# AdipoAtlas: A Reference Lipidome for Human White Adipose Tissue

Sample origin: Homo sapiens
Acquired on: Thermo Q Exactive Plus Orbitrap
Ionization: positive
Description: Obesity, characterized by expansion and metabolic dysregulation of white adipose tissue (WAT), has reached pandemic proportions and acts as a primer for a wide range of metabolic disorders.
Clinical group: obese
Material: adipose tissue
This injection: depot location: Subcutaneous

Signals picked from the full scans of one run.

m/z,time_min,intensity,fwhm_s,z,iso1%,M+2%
214.085,26.13,2.4e6,10,-,-,-
226.951,26.15,3.4e6,4,-,-,-
149.023,26.15,2.6e6,9,-,-,-
160.023,26.15,8.3e5,4,-,-,-
114.092,26.16,1.4e6,4,-,-,-
146.980,26.16,1.3e6,5,-,-,-
118.065,26.17,1.6e6,6,-,-,-
102.092,26.18,3.5e6,12,-,-,-
223.096,26.18,1.4e6,8,-,-,-
226.951,26.19,3.5e6,6,-,-,-
159.011,26.19,3.5e6,7,-,-,-
200.074,26.19,7.2e5,400,-,-,-
214.085,26.20,2.4e6,12,-,-,-
217.089,26.20,1.6e6,135,-,-,-
114.092,26.21,1.4e6,5,-,-,-
932.864,26.21,7.3e5,15,1,70,-
146.980,26.24,1.3e6,4,-,-,-
158.154,26.25,8.2e5,54,-,-,-
159.011,26.26,3.2e6,5,-,-,-
118.065,26.26,1.8e6,2,-,-,-
160.023,26.27,8.7e5,8,-,-,-
149.023,26.28,2.4e6,4,-,-,-
118.065,26.29,1.7e6,4,-,-,-
146.980,26.30,1.5e6,6,-,-,-
114.092,26.31,1.3e6,5,-,-,-
160.023,26.32,9.0e5,6,-,-,-
876.801,26.32,6.4e5,4,1,72,-
214.085,26.33,1.9e6,9,-,-,-
906.848,26.35,1.2e6,13,1,64,-
911.803,26.35,7.0e5,13,-,-,-
118.065,26.36,1.8e6,5,-,-,-
223.096,26.36,1.4e6,4,-,-,-
144.982,26.37,3.1e6,13,-,-,-
146.980,26.37,1.4e6,4,-,-,-
214.084,26.37,1.9e6,11,-,-,-
214.085,26.37,1.8e6,4,-,-,-
159.011,26.38,3.1e6,6,-,-,-
149.023,26.38,2.8e6,11,-,-,-
338.342,26.38,8.2e5,161,-,-,-
114.092,26.40,1.4e6,4,-,-,-
223.096,26.40,1.3e6,3,-,-,-
228.069,26.40,6.4e5,525,1,13,-
121.123,26.41,2.1e6,37,-,-,-
144.982,26.42,3.1e6,2,-,-,-
214.083,26.43,1.1e6,3,-,-,-
141.000,26.43,5.8e6,5,-,-,-
214.095,26.43,1.7e6,5,1,10,-
118.065,26.43,1.6e6,3,-,-,-
160.023,26.43,8.7e5,4,1,10,-
102.092,26.45,3.2e6,7,-,-,-
214.085,26.47,2.0e6,8,-,-,-
114.092,26.47,1.4e6,4,-,-,-
118.065,26.48,1.7e6,8,-,-,-
324.207,26.48,6.9e5,847,-,-,-
144.982,26.49,3.1e6,5,-,-,-
146.980,26.49,1.5e6,6,-,-,-
160.023,26.49,8.9e5,7,-,-,-
226.951,26.50,3.5e6,20,-,-,-
215.089,26.50,1.8e6,5,-,-,-
114.092,26.50,1.5e6,5,-,-,-
158.964,26.50,9.8e5,62,-,-,-
164.013,26.50,7.1e5,118,-,-,-
102.092,26.52,3.9e6,4,-,-,-
199.189,26.52,1.8e6,31,-,-,-
146.980,26.55,1.4e6,3,-,-,-
144.982,26.56,3.1e6,4,-,-,-
102.092,26.56,2.9e6,3,-,-,-
149.023,26.57,2.5e6,4,-,-,-
146.980,26.57,1.4e6,2,-,-,-
226.951,26.58,3.9e6,4,-,-,-
223.096,26.58,1.4e6,9,-,-,-
216.923,26.58,8.5e5,156,-,-,-
141.000,26.61,6.1e6,18,-,-,-
215.089,26.61,1.8e6,17,-,-,-
216.096,26.62,1.7e6,511,-,-,-
146.980,26.62,1.5e6,2,-,-,-
214.084,26.62,1.8e6,9,-,-,-
114.092,26.62,1.4e6,5,-,-,-
216.094,26.62,1.2e6,518,-,-,-
159.011,26.63,3.1e6,3,-,-,-
149.023,26.64,2.6e6,11,-,-,-
145.017,26.64,9.4e5,39,-,-,-
102.092,26.65,3.1e6,5,-,-,-
226.951,26.65,3.1e6,4,-,-,-
118.065,26.68,1.8e6,6,-,-,-
114.092,26.68,1.5e6,4,-,-,-
189.097,26.68,8.8e5,104,-,-,-
144.982,26.70,3.2e6,6,-,-,-
160.023,26.71,9.5e5,9,-,-,-
159.011,26.73,3.2e6,4,-,-,-
114.092,26.74,1.5e6,4,-,-,-
226.951,26.75,3.6e6,8,-,-,-
146.980,26.75,1.6e6,8,-,-,-
118.065,26.75,1.7e6,9,-,-,-
223.096,26.75,1.3e6,3,-,-,-
159.011,26.78,3.1e6,3,-,-,-
102.092,26.79,2.9e6,3,-,-,-
121.123,26.79,1.9e6,25,-,-,-
199.189,26.79,1.8e6,3,-,-,-
223.096,26.80,1.4e6,3,-,-,-
